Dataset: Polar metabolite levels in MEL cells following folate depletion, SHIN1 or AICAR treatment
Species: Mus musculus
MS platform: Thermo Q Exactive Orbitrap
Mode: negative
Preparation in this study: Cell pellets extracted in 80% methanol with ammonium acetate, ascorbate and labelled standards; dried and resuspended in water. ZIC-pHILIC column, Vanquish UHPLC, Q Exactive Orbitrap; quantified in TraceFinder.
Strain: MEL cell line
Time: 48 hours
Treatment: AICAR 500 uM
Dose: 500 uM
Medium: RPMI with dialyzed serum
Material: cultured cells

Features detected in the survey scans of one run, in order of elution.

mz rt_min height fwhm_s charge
219.062 10.67 1.3e5 11 -
105.015 10.70 1.0e6 9 -
280.977 10.70 6.1e5 21 -
141.030 10.70 4.1e5 16 -
422.038 10.70 2.1e5 14 -
406.023 10.70 1.9e5 14 -
142.014 10.70 1.8e5 16 -
327.027 10.70 1.8e5 11 -
236.041 10.70 1.7e5 16 -
279.981 10.70 1.6e5 18 -
208.993 10.70 1.6e5 14 -
522.054 10.70 1.4e5 18 -
111.020 10.70 1.4e5 18 -
103.051 10.70 1.2e5 7 -
175.036 10.70 8.4e4 9 -
391.031 10.74 9.7e5 11 -
291.016 10.74 9.3e5 18 1
219.031 10.74 7.3e5 14 -
247.026 10.74 6.9e5 14 -
384.042 10.74 6.1e5 11 1
134.045 10.74 5.6e5 11 -
88.988 10.74 5.1e5 9 -
437.034 10.74 4.2e5 9 -
348.038 10.74 3.0e5 9 -
203.000 10.74 2.8e5 18 -
480.982 10.74 2.5e5 14 -
290.020 10.74 2.4e5 16 -
357.020 10.74 2.0e5 14 -
90.752 10.74 2.0e5 14 -
218.035 10.74 1.8e5 14 -
246.030 10.74 1.8e5 11 -
228.012 10.74 1.7e5 11 -
131.015 10.74 1.6e5 16 -
195.986 10.74 1.3e5 9 -
214.959 10.74 1.3e5 14 -
478.064 10.74 1.3e5 9 -
113.007 10.74 1.2e5 11 -
304.007 10.74 1.2e5 7 -
515.066 10.74 1.1e5 15 1
198.986 10.78 1.1e6 16 -
333.059 10.78 8.6e5 11 -
105.023 10.78 8.3e5 16 -
474.948 10.78 4.7e5 14 1
78.959 10.78 4.2e5 14 -
556.973 10.78 3.8e5 9 -
292.067 10.78 2.9e5 16 -
276.929 10.78 2.7e5 11 -
360.944 10.78 1.9e5 11 -
474.974 10.78 1.1e5 11 -
133.017 10.82 7.8e5 9 -
275.021 10.82 7.2e5 9 -
356.019 10.82 5.1e5 16 -
133.019 10.82 4.0e5 11 -
365.053 10.82 3.6e5 11 -
352.981 10.82 2.8e5 14 -
105.048 10.82 2.6e5 21 -
336.056 10.82 2.6e5 11 -
193.035 10.82 2.3e5 11 -
274.981 10.82 2.2e5 11 -
580.060 10.82 2.1e5 11 -
316.936 10.82 2.1e5 11 -
378.961 10.82 1.8e5 9 -
296.962 10.82 1.5e5 9 -
168.990 10.82 1.4e5 9 -
105.027 10.82 1.3e5 14 -
121.029 10.82 9.4e4 11 -
504.043 10.82 8.4e4 7 -
170.993 10.86 1.1e6 11 -
318.046 10.86 9.2e5 14 -
105.023 10.86 7.5e5 18 -
174.947 10.86 1.6e5 14 -
319.030 10.86 1.1e5 14 -
237.025 10.86 1.1e5 14 -
331.071 10.86 8.5e4 9 -
507.042 10.88 3.2e5 8 1
321.046 10.89 9.7e5 14 -
161.045 10.89 6.0e5 14 -
352.481 10.89 3.0e5 9 -
513.972 10.89 8.6e4 9 -
289.033 10.93 8.4e5 14 -
705.971 10.93 5.1e5 11 -
545.967 10.93 3.6e5 9 -
445.053 10.93 3.0e5 9 -
504.959 10.93 1.1e5 8 -
505.948 10.95 4.2e5 16 1
146.993 10.97 9.4e5 11 -
264.473 10.97 9.0e5 16 -
543.933 10.97 5.2e5 9 -
252.490 10.97 4.8e5 16 -
385.026 10.97 4.2e5 25 -
90.971 10.97 4.0e5 14 -
278.951 10.97 3.6e5 11 -
558.911 10.97 3.2e5 14 -
497.054 10.97 2.7e5 11 -
207.003 11.01 8.6e5 14 -
271.463 11.01 6.9e5 9 -
751.962 11.01 5.2e5 11 -
244.961 11.01 4.3e5 16 -
118.014 11.01 3.4e5 14 -
452.982 11.05 6.7e5 11 -
